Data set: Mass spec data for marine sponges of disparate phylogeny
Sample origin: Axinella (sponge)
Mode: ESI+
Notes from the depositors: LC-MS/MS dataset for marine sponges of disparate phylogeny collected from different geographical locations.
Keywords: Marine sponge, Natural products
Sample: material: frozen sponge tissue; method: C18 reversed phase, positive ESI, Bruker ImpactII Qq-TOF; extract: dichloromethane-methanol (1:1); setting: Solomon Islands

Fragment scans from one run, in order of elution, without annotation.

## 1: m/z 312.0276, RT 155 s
**> 50 %** 312.027; 310.029; 172.063
**15–50 %** 250.981; 252.979; 189.089
**4–15 %** 173.065; 231.110; 144.067; 171.055

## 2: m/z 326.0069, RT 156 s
**> 50 %** 326.007; 324.008; 202.084
**15–50 %** 245.090; 132.068; 201.077
**4–15 %** 226.963; 224.965; 238.963; 266.958

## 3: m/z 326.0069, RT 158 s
**> 50 %** 326.007; 324.009; 202.085
**15–50 %** 245.090; 132.068; 201.077
**4–15 %** 226.964; 224.966; 216.064; 296.981

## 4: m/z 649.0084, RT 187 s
**> 50 %** 324.009; 326.007
**15–50 %** 245.091
**4–15 %** 202.085; 325.012; 327.010; 294.983; 296.982; 306.982; 308.981

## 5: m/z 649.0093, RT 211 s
**> 50 %** 324.009; 326.007
**15–50 %** 245.090
**4–15 %** 202.084; 325.011; 327.011; 306.982; 294.983; 308.981

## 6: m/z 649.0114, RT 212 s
**> 50 %** 324.008; 326.007
**15–50 %** 245.090
**4–15 %** 325.011; 202.085; 327.010; 296.980; 308.979

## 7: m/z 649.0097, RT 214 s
**> 50 %** 324.009; 326.007
**15–50 %** 245.091
**4–15 %** 325.011; 327.009; 202.085; 294.982; 308.979

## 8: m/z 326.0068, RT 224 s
**> 50 %** 326.007; 324.009; 202.084
**15–50 %** 245.090; 132.068; 201.077
**4–15 %** 216.064; 238.964; 266.958; 236.966

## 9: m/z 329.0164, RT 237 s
**> 50 %** 327.010
**15–50 %** 203.087; 326.007; 202.083
**4–15 %** 246.094; 267.962; 239.966; 133.071; 309.984; 132.068

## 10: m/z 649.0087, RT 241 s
**> 50 %** 324.008; 326.006
**15–50 %** 245.090
**4–15 %** 202.084; 325.012; 327.009; 296.980; 294.982; 306.982; 308.980

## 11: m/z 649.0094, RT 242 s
**> 50 %** 324.008; 326.006
**15–50 %** 245.090
**4–15 %** 202.084; 325.011; 327.009; 308.980; 296.980; 294.982; 306.982

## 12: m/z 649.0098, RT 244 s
**> 50 %** 324.009; 326.007
**15–50 %** 245.090
**4–15 %** 202.085; 325.012; 327.009; 294.983; 296.981; 308.981; 306.983

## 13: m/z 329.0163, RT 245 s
**> 50 %** 327.009
**15–50 %** 203.087; 202.082; 246.093
**4–15 %** 326.006; 267.962; 132.068; 309.983; 239.967; 133.071

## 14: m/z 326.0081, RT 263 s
**> 50 %** 120.055; 137.082; 138.066
**15–50 %** 326.007; 324.009; 308.014; 310.012; 202.085; 110.071
**4–15 %** 245.090

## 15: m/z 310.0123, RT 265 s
**> 50 %** 137.082; 120.056
**15–50 %** 310.012; 308.014
**4–15 %** 95.061; 138.085; 121.059; 108.056
**≤ 4 %** 93.045

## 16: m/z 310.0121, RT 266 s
**> 50 %** 120.056; 137.082
**15–50 %** 308.015; 310.012
**4–15 %** 95.061; 121.059; 138.085; 108.056
**≤ 4 %** 93.045; 173.938

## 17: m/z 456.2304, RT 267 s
**> 50 %** 456.230
**4–15 %** 70.065; 136.075; 233.129; 442.235; 254.162; 110.071; 207.123

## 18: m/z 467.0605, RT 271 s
**> 50 %** 245.078
**15–50 %** 435.033; 433.035; 262.104; 202.071; 209.077
**4–15 %** 246.080; 185.046; 228.051; 233.075

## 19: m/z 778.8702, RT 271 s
**> 50 %** 389.937
**15–50 %** 387.939; 391.935
**4–15 %** 390.940; 330.889; 388.942; 392.938
**≤ 4 %** 328.892; 332.888

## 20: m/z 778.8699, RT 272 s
**> 50 %** 389.937
**15–50 %** 391.936; 387.940
**4–15 %** 390.940; 330.889; 388.942; 392.939
**≤ 4 %** 328.891; 332.887

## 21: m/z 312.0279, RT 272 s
**> 50 %** 122.071
**15–50 %** 110.071
**4–15 %** 123.091; 80.050; 120.055; 312.028; 137.082; 123.074; 310.028; 139.097

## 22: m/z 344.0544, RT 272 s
**> 50 %** 122.071
**15–50 %** 312.027; 310.029
**4–15 %** 110.071; 80.049; 344.053; 342.055; 123.074; 154.097; 311.034

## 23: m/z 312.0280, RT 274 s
**> 50 %** 122.071
**15–50 %** 110.071
**4–15 %** 80.050; 312.028; 120.056; 310.028; 123.074; 123.092; 139.098; 137.082

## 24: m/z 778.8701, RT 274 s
**> 50 %** 389.937
**15–50 %** 387.940; 391.935
**4–15 %** 390.940; 330.889; 388.942; 392.938
**≤ 4 %** 328.891; 332.887

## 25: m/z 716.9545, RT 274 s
**> 50 %** 389.938
**15–50 %** 391.936; 387.939
**4–15 %** 390.941; 330.890; 392.939; 388.943
**≤ 4 %** 328.890; 332.887; 328.023

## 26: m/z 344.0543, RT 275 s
**> 50 %** 122.071
**15–50 %** 312.026; 310.028; 110.071
**4–15 %** 80.049; 123.074
**≤ 4 %** 313.030; 139.097; 311.031; 96.056

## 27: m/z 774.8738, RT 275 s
**> 50 %** 389.937; 387.939
**15–50 %** 391.935
**4–15 %** 388.942; 390.939; 330.889; 328.890

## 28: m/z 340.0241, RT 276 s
**> 50 %** 122.071; 310.029
**4–15 %** 110.071; 80.049; 312.026; 171.938
**≤ 4 %** 311.031; 139.097; 96.055; 340.022

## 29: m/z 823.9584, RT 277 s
**> 50 %** 245.069; 435.026; 433.028
**15–50 %** 389.937; 387.939; 262.096; 391.935; 434.030
**4–15 %** 246.071; 823.956

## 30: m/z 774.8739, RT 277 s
**> 50 %** 389.937; 387.939
**15–50 %** 391.935
**4–15 %** 388.942; 390.940; 328.890; 330.889

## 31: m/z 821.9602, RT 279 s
**> 50 %** 245.069; 433.029; 435.027
**15–50 %** 389.938; 387.940; 391.936; 262.096; 434.032; 821.959
**4–15 %** 436.031

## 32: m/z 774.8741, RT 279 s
**> 50 %** 389.938; 387.940
**15–50 %** 391.937
**4–15 %** 388.943; 390.940; 330.890; 328.892

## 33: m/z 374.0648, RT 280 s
**> 50 %** 140.082; 152.082
**15–50 %** 110.060; 342.039; 340.040
**4–15 %** 125.058; 96.056; 141.085; 120.056; 124.087

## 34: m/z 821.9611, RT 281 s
**> 50 %** 245.070; 433.030; 435.027
**15–50 %** 389.939; 387.940; 262.097; 434.033
**4–15 %** 821.961; 436.029; 391.937

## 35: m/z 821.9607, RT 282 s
**> 50 %** 245.070; 433.029; 435.027
**15–50 %** 389.939; 262.097; 434.032
**4–15 %** 387.939; 165.114; 821.962; 391.935

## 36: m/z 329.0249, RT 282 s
**> 50 %** 138.066
**15–50 %** 155.092
**4–15 %** 139.068; 173.937; 329.024; 126.066; 136.050; 327.012; 122.071; 181.071

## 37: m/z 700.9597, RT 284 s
**> 50 %** 389.939
**15–50 %** 391.937; 387.940
**4–15 %** 330.890; 390.942; 122.071; 332.886; 388.943; 328.893; 312.028

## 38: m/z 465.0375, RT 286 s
**> 50 %** 243.054
**15–50 %** 433.011; 431.014; 260.082
**4–15 %** 135.066; 244.057; 134.059; 465.037; 201.033; 434.013

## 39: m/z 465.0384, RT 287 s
**> 50 %** 243.054
**15–50 %** 433.012; 431.013; 135.066; 260.081
**4–15 %** 244.056; 201.032; 465.037; 134.059; 432.014

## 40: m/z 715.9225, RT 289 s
**> 50 %** 389.938
**15–50 %** 391.936; 387.941
**4–15 %** 390.941; 330.890; 388.944; 392.939; 332.888
**≤ 4 %** 328.893

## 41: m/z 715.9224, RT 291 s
**> 50 %** 389.938
**15–50 %** 391.936; 387.940
**4–15 %** 390.940; 330.890; 392.939; 388.943; 332.887
**≤ 4 %** 328.891; 372.911

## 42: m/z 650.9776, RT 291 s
**> 50 %** 324.993; 326.991
**15–50 %** 203.069; 246.074
**4–15 %** 325.997; 327.994; 281.987; 283.985
**≤ 4 %** 309.964; 245.067

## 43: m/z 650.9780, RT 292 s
**> 50 %** 326.991; 324.993
**15–50 %** 203.068; 246.075
**4–15 %** 325.997; 327.993; 281.986; 283.985; 326.061; 328.060

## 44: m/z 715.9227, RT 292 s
**> 50 %** 389.938
**15–50 %** 391.936; 387.940
**4–15 %** 390.941; 330.890; 392.938; 388.943; 332.888; 326.060
**≤ 4 %** 328.059

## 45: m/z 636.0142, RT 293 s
**> 50 %** 122.071; 312.027; 310.029
**15–50 %** 110.071
**4–15 %** 311.031; 313.031; 139.097; 123.074
**≤ 4 %** 326.060; 155.129

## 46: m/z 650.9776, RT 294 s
**> 50 %** 324.993; 326.991
**15–50 %** 203.069; 246.074
**4–15 %** 326.061; 325.997; 327.994; 328.059; 281.988; 155.129

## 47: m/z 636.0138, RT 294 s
**> 50 %** 122.071; 310.029; 312.028
**4–15 %** 110.071; 326.061; 123.074; 311.032; 313.030; 328.059; 139.098

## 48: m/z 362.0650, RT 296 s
**> 50 %** 359.968
**15–50 %** 362.065; 360.067; 172.108
**4–15 %** 201.077; 300.920; 260.925; 272.925; 236.046; 342.942

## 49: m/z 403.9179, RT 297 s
**> 50 %** 403.917; 201.077
**15–50 %** 401.919; 279.995; 227.056; 281.993; 323.001; 324.999
**4–15 %** 244.082; 295.973

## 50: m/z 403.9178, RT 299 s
**> 50 %** 403.917; 201.076
**15–50 %** 401.919; 279.994; 281.993; 227.056; 323.000; 324.999
**4–15 %** 244.082; 295.973

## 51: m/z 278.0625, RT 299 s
**> 50 %** 122.071; 171.939; 173.937; 246.098
**15–50 %** 183.076; 217.071; 147.055; 96.056; 139.097; 229.072

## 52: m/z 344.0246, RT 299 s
**> 50 %** 173.092; 344.024; 152.081
**15–50 %** 127.086; 137.082; 342.041; 169.108; 110.060
**4–15 %** 154.097; 109.076

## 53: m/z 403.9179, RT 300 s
**> 50 %** 403.917; 201.076
**15–50 %** 401.919; 281.993; 279.995; 227.056; 323.001; 324.999
**4–15 %** 244.082; 295.973

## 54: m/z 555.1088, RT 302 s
**> 50 %** 365.147; 122.071; 246.099; 555.107; 553.105
**15–50 %** 137.082; 310.029; 217.072; 353.147; 312.027

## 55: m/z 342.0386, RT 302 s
**> 50 %** 152.082; 137.082
**15–50 %** 169.108; 342.039; 173.092; 340.040; 110.060; 127.087; 120.055
**4–15 %** 137.058

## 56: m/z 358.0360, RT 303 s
**> 50 %** 187.108; 358.040
**15–50 %** 136.051; 141.102; 168.076; 153.077
**4–15 %** 326.007; 324.010; 171.939; 188.111

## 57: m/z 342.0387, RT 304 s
**> 50 %** 152.081; 137.082
**15–50 %** 169.108; 342.038; 340.040; 110.060; 120.055; 173.092; 127.086
**4–15 %** 310.012

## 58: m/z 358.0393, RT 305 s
**> 50 %** 187.107; 358.039
**15–50 %** 141.102
**4–15 %** 188.110; 128.070
**≤ 4 %** 136.050; 82.065; 153.076; 100.076; 171.938

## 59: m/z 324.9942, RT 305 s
**> 50 %** 155.128; 136.086
**15–50 %** 138.102; 153.113; 94.065
**4–15 %** 324.992; 110.071; 153.076; 136.050; 124.086

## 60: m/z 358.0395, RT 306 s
**> 50 %** 187.107; 358.039
**15–50 %** 141.102
**4–15 %** 188.110; 128.070
**≤ 4 %** 82.065

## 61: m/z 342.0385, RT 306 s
**> 50 %** 152.081; 137.082
**15–50 %** 169.108; 342.037; 340.039; 110.060; 120.055
**4–15 %** 127.086; 173.091; 310.011

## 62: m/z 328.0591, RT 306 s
**> 50 %** 155.128; 136.086; 328.058
**15–50 %** 326.057; 138.102; 94.065
**4–15 %** 153.113; 110.071; 124.087; 156.131

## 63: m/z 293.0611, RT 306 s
**> 50 %** 171.938; 173.936
**15–50 %** 198.081; 192.082
**4–15 %** 246.098; 182.069; 135.066; 190.963; 120.065; 188.965

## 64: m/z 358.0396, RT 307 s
**> 50 %** 187.107; 358.039
**15–50 %** 141.102
**4–15 %** 188.111; 128.070; 82.065
**≤ 4 %** 100.076

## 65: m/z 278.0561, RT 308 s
**> 50 %** 183.077; 171.939; 173.937
**15–50 %** 120.055; 188.965; 190.963; 246.098; 162.077
**4–15 %** 177.077; 159.055

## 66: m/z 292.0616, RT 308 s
**> 50 %** 171.939; 173.937
**15–50 %** 198.082; 192.083; 246.098
**4–15 %** 135.066; 188.966; 120.065; 190.964; 183.077

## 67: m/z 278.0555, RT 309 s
**> 50 %** 183.077; 171.939; 173.937
**15–50 %** 120.055; 188.966; 162.077; 190.964
**4–15 %** 246.098; 159.055; 176.082

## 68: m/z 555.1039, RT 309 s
**> 50 %** 555.104; 553.106; 246.099; 365.147
**15–50 %** 137.082; 217.072; 320.126; 120.056; 353.148; 162.077

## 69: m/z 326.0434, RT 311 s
**> 50 %** 136.087
**15–50 %** 94.065; 326.043; 324.045
**4–15 %** 124.087; 153.113; 137.090; 155.129; 80.050
**≤ 4 %** 111.092

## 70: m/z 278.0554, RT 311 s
**> 50 %** 183.077; 171.939; 173.937
**15–50 %** 120.055; 188.966; 190.963; 162.077; 246.098
**4–15 %** 176.082; 169.079

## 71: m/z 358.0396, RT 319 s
**> 50 %** 187.108; 358.040
**15–50 %** 141.102; 134.071
**4–15 %** 173.937; 171.939; 188.111; 122.071; 253.845; 128.070

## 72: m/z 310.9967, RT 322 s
**> 50 %** 138.066; 122.071
**15–50 %** 173.937; 121.039; 171.939; 95.060
**4–15 %** 110.071; 80.050; 251.848; 308.886

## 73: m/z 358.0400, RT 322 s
**> 50 %** 187.107; 134.071; 358.039
**15–50 %** 173.937; 151.098; 141.102; 171.939; 324.028
**4–15 %** 122.072; 128.070

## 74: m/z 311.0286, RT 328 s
**> 50 %** 122.071
**15–50 %** 173.937; 171.939; 138.066; 110.071; 96.056; 139.098
**4–15 %** 311.028; 80.050; 293.003

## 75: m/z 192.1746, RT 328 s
**> 50 %** 192.174
**4–15 %** 173.937; 189.949; 171.939; 67.042

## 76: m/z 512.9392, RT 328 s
**> 50 %** 165.113; 245.070; 512.937; 233.070
**15–50 %** 510.940; 262.097; 123.092
**4–15 %** 164.106; 135.066; 231.087

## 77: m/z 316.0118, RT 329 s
**> 50 %** 171.938; 122.071; 173.937
**15–50 %** 136.050; 183.076; 153.077; 137.082; 120.056; 251.847
**4–15 %** 110.071

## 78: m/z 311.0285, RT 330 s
**> 50 %** 122.071
**15–50 %** 96.056; 173.937; 171.939; 110.071; 138.066; 311.028
**4–15 %** 139.098; 80.050; 293.002

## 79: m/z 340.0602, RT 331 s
**> 50 %** 167.128
**15–50 %** 110.071; 340.059; 338.060; 169.144
**4–15 %** 171.938; 168.131; 153.066; 173.937; 136.086

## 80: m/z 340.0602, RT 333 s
**> 50 %** 167.129
**15–50 %** 110.071; 340.060; 338.061; 169.145
**4–15 %** 153.066; 171.939; 168.131; 138.102; 173.937

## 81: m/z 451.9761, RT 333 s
**> 50 %** 419.948; 340.022; 338.024; 126.066
**15–50 %** 421.946; 417.950; 259.106; 307.006; 309.004; 120.056

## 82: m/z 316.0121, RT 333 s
**> 50 %** 171.939; 183.077; 173.937; 251.847
**15–50 %** 120.055; 249.849; 122.071; 253.845; 162.077; 223.032

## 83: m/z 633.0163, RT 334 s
**> 50 %** 633.013
**15–50 %** 137.082; 631.015; 246.098; 365.146; 443.056; 445.055; 120.055; 320.125; 337.151

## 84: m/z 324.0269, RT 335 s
**> 50 %** 324.027; 322.029
**15–50 %** 149.082; 243.111; 105.045; 133.039; 136.050; 153.077
**4–15 %** 226.964; 224.965

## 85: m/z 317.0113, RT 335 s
**> 50 %** 171.939; 173.937; 222.032; 223.031; 183.077
**15–50 %** 120.055; 251.847; 146.065; 188.965; 190.963

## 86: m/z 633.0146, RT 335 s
**> 50 %** 633.014; 137.082
**15–50 %** 631.016; 324.009; 326.007; 443.058; 246.098; 120.055; 445.056; 365.147

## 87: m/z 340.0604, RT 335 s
**> 50 %** 167.129
**15–50 %** 110.071; 153.066; 169.145; 170.092; 340.061; 338.061
**4–15 %** 171.939; 173.937; 138.066

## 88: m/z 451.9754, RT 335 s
**> 50 %** 419.949; 338.025; 340.023; 126.066
**15–50 %** 421.947; 417.952; 259.106; 307.006; 309.004; 120.055

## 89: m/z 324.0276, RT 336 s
**> 50 %** 324.027; 322.029
**15–50 %** 149.082; 243.111; 105.045; 133.039
**4–15 %** 226.963; 224.965; 214.108; 242.103

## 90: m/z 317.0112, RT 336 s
**> 50 %** 171.939; 173.937; 223.031; 222.032
**15–50 %** 120.055; 146.064; 183.076; 188.965; 190.963; 162.077

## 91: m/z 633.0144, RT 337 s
**> 50 %** 633.013; 137.082
**15–50 %** 631.015; 326.006; 324.009; 120.055; 443.057; 445.055; 246.098; 162.077

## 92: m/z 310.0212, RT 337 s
**> 50 %** 171.939; 173.937
**15–50 %** 241.119; 229.119; 217.119; 216.041; 215.042; 188.965; 122.071; 121.063

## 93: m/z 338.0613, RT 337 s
**> 50 %** 167.129
**15–50 %** 110.071; 338.061; 171.939
**4–15 %** 173.937; 153.065; 170.092; 169.145; 168.131; 138.066

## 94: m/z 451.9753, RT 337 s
**> 50 %** 419.949; 338.024; 340.022; 126.066
**15–50 %** 421.946; 259.105; 417.951; 309.004; 307.005; 120.055

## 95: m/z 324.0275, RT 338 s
**> 50 %** 324.027; 322.029
**15–50 %** 149.082; 243.111; 133.039; 105.045
**4–15 %** 226.963; 224.965; 171.939; 242.103

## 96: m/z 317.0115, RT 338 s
**> 50 %** 171.939; 173.937; 223.031; 222.032
**15–50 %** 146.065; 120.055; 183.076; 188.965; 190.963; 162.077

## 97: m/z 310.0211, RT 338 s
**> 50 %** 171.939; 173.937
**15–50 %** 241.119; 229.119; 217.119; 121.063; 215.042; 216.041; 188.965; 190.963

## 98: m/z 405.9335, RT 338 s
**> 50 %** 138.066
**15–50 %** 155.092; 405.932
**4–15 %** 403.934; 181.072; 96.045; 139.068; 126.066
**≤ 4 %** 68.050; 251.847

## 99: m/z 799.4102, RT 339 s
**> 50 %** 799.409
**4–15 %** 515.225; 246.098; 213.086; 323.125; 771.415; 169.134; 303.145
**≤ 4 %** 268.166; 349.104

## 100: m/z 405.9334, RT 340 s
**> 50 %** 138.065
**15–50 %** 155.092; 405.932
**4–15 %** 403.933; 96.044; 181.071; 126.066; 139.068; 68.050
**≤ 4 %** 251.847

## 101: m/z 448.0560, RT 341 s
**> 50 %** 246.098
**15–50 %** 217.071
**4–15 %** 247.100; 417.950; 338.024; 229.071; 203.092; 175.049; 419.949; 126.066

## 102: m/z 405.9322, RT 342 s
**> 50 %** 138.065
**15–50 %** 155.092; 153.076; 136.050; 405.930
**4–15 %** 403.928; 251.846; 68.050; 181.071; 179.055

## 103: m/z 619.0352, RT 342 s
**> 50 %** 241.118; 229.118
**15–50 %** 199.097; 417.076; 419.074; 146.070; 323.123; 619.031; 187.097; 134.070

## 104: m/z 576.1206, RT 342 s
**> 50 %** 338.123; 512.065; 514.063
**15–50 %** 326.123; 312.107; 246.097; 324.107; 544.091; 295.081; 546.090

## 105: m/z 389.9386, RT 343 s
**> 50 %** 122.071
**15–50 %** 110.071
**4–15 %** 80.049; 139.097; 389.936; 123.073
**≤ 4 %** 387.939; 251.846; 96.055

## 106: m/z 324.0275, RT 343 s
**> 50 %** 324.026; 322.028; 171.938; 173.936
**15–50 %** 243.110; 149.081; 105.044; 133.038
**4–15 %** 136.049; 110.071

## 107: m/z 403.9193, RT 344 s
**> 50 %** 136.050; 153.076; 138.066
**15–50 %** 155.092; 155.128; 403.919; 179.055; 68.050
**4–15 %** 251.847; 171.939

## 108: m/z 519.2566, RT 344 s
**> 50 %** 519.253; 136.075
**15–50 %** 510.248; 70.065
**4–15 %** 387.198; 505.257; 437.723; 510.749; 217.132; 237.122

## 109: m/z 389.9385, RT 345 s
**> 50 %** 122.071
**15–50 %** 110.071; 80.049; 139.097; 389.935
**4–15 %** 123.073; 251.846; 387.937; 96.055
**≤ 4 %** 249.848

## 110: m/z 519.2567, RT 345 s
**> 50 %** 519.253; 136.075
**15–50 %** 510.249; 70.065
**4–15 %** 510.750; 505.255; 437.721; 387.199; 217.132; 237.122

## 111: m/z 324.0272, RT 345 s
**> 50 %** 171.938; 173.936; 324.026; 322.028
**15–50 %** 243.109; 149.081
**4–15 %** 136.049; 105.044; 133.039; 153.075

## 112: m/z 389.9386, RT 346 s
**> 50 %** 122.071
**15–50 %** 110.071; 80.049; 139.097; 389.936; 123.073
**4–15 %** 251.846; 387.938; 96.055
**≤ 4 %** 249.848

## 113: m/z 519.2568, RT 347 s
**> 50 %** 519.253; 136.075
**15–50 %** 510.248; 70.065; 510.750
**4–15 %** 505.256; 437.722; 217.132; 505.758; 387.199

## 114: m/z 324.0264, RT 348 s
**> 50 %** 171.938; 173.936
**15–50 %** 324.025; 322.028
**4–15 %** 149.081; 243.109; 241.118; 143.944; 136.049; 215.104

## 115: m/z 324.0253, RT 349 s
**> 50 %** 171.938; 173.937
**15–50 %** 324.026; 322.029
**4–15 %** 143.944; 229.118; 241.119; 149.082; 227.103; 247.129

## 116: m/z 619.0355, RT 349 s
**> 50 %** 241.118; 229.119
**15–50 %** 199.097; 417.077; 619.033; 419.075; 146.070; 187.096; 431.075; 134.071

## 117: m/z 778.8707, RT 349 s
**> 50 %** 122.071; 389.937
**15–50 %** 387.939; 391.935
**4–15 %** 110.071; 139.097; 390.940; 123.074
**≤ 4 %** 392.937; 388.941

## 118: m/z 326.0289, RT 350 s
**> 50 %** 171.938; 173.936
**4–15 %** 324.026; 241.118; 229.118; 188.965; 137.080; 145.941; 227.103; 190.963
